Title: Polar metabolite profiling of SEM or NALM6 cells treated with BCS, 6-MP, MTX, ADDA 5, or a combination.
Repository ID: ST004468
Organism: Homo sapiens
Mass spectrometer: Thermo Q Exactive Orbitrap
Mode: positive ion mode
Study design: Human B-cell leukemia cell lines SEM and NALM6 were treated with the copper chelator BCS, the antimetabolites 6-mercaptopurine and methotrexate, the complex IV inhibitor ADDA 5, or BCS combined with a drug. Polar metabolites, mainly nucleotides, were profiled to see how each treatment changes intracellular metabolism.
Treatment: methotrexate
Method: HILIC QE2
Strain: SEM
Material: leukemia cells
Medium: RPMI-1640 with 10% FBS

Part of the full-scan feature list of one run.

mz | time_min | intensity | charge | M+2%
174.076 | 7.33 | 7.2e5 | - | -
399.103 | 7.33 | 7.0e5 | - | -
319.066 | 7.33 | 6.8e5 | - | -
241.155 | 7.33 | 6.7e5 | - | -
165.066 | 7.33 | 6.6e5 | - | -
420.331 | 7.33 | 6.3e5 | - | -
280.136 | 7.33 | 6.2e5 | - | -
372.139 | 7.33 | 6.1e5 | - | -
272.076 | 7.33 | 5.8e5 | - | -
142.050 | 7.33 | 5.8e5 | - | -
252.108 | 7.33 | 5.6e5 | - | -
172.060 | 7.33 | 5.5e5 | - | -
369.092 | 7.33 | 5.5e5 | - | -
228.196 | 7.33 | 5.4e5 | - | -
297.069 | 7.33 | 5.3e5 | - | -
156.066 | 7.33 | 5.2e5 | - | -
296.131 | 7.33 | 5.0e5 | - | -
297.108 | 7.33 | 5.0e5 | - | -
302.098 | 7.33 | 4.9e5 | - | -
527.097 | 7.33 | 4.7e5 | - | -
215.066 | 7.33 | 4.7e5 | - | -
409.085 | 7.33 | 4.5e5 | - | -
329.097 | 7.33 | 4.5e5 | - | -
357.140 | 7.33 | 4.3e5 | - | -
405.114 | 7.33 | 4.3e5 | - | -
315.118 | 7.33 | 4.2e5 | - | -
328.114 | 7.33 | 4.0e5 | - | -
313.103 | 7.33 | 3.8e5 | - | -
274.080 | 7.33 | 3.8e5 | - | -
244.093 | 7.33 | 3.7e5 | - | -
427.098 | 7.33 | 3.7e5 | - | -
391.098 | 7.33 | 3.6e5 | - | -
269.077 | 7.33 | 3.6e5 | - | -
151.087 | 7.33 | 3.5e5 | - | -
128.071 | 7.33 | 3.4e5 | - | -
390.102 | 7.33 | 3.4e5 | - | -
177.066 | 7.33 | 3.4e5 | - | -
233.066 | 7.33 | 3.4e5 | - | -
266.087 | 7.33 | 3.4e5 | - | -
187.108 | 7.33 | 3.3e5 | - | -
333.129 | 7.33 | 3.3e5 | - | -
438.060 | 7.33 | 3.3e5 | - | -
342.129 | 7.33 | 3.3e5 | - | -
170.045 | 7.33 | 3.2e5 | - | -
244.082 | 7.33 | 3.2e5 | - | -
345.129 | 7.33 | 3.2e5 | - | -
417.114 | 7.33 | 3.1e5 | - | -
242.066 | 7.33 | 3.1e5 | - | -
268.129 | 7.33 | 3.1e5 | - | -
383.054 | 7.33 | 3.1e5 | - | -
289.055 | 7.33 | 3.1e5 | - | -
253.105 | 7.33 | 3.0e5 | - | -
318.082 | 7.33 | 3.0e5 | - | -
333.092 | 7.33 | 2.9e5 | - | -
244.191 | 7.33 | 2.8e5 | - | -
180.077 | 7.33 | 2.7e5 | - | -
425.140 | 7.33 | 2.7e5 | - | -
317.048 | 7.33 | 2.6e5 | - | -
288.071 | 7.33 | 2.5e5 | - | -
444.124 | 7.33 | 2.3e5 | - | -
227.103 | 7.33 | 2.0e5 | - | -
169.097 | 7.33 | 2.0e5 | - | -
332.145 | 7.33 | 1.9e5 | - | -
287.123 | 7.33 | 1.8e5 | - | -
398.118 | 7.33 | 1.8e5 | - | -
133.080 | 7.33 | 1.6e5 | - | -
378.103 | 7.33 | 1.6e5 | - | -
99.075 | 7.38 | 1.7e6 | - | -
111.092 | 7.38 | 1.7e6 | - | -
163.098 | 7.38 | 1.6e6 | - | -
125.084 | 7.38 | 1.5e6 | 1 | -
128.118 | 7.38 | 1.5e6 | - | -
167.093 | 7.38 | 1.3e6 | - | -
149.082 | 7.38 | 1.3e6 | - | -
125.082 | 7.38 | 9.2e5 | 1 | -
196.119 | 7.38 | 8.2e5 | - | -
100.063 | 7.38 | 8.1e5 | - | -
153.077 | 7.38 | 7.3e5 | - | -
130.098 | 7.38 | 6.6e5 | - | -
138.103 | 7.38 | 6.4e5 | - | -
99.068 | 7.38 | 4.2e5 | - | -
97.064 | 7.38 | 3.8e5 | - | -
96.068 | 7.38 | 3.6e5 | - | -
82.053 | 7.38 | 2.3e5 | - | -
100.039 | 7.38 | 1.7e5 | - | -
142.098 | 7.41 | 1.5e6 | - | -
103.087 | 7.41 | 1.5e6 | - | -
99.055 | 7.41 | 1.2e6 | - | -
119.082 | 7.41 | 8.9e5 | - | -
115.087 | 7.41 | 8.8e5 | - | -
101.035 | 7.41 | 8.1e5 | - | -
87.055 | 7.41 | 7.9e5 | - | -
111.067 | 7.41 | 7.6e5 | - | -
112.051 | 7.41 | 6.3e5 | - | -
75.055 | 7.41 | 5.9e5 | - | -
115.050 | 7.41 | 5.7e5 | - | -
128.082 | 7.41 | 5.7e5 | - | -
99.092 | 7.41 | 5.1e5 | - | -
100.087 | 7.41 | 4.9e5 | - | -
144.077 | 7.41 | 4.6e5 | - | -
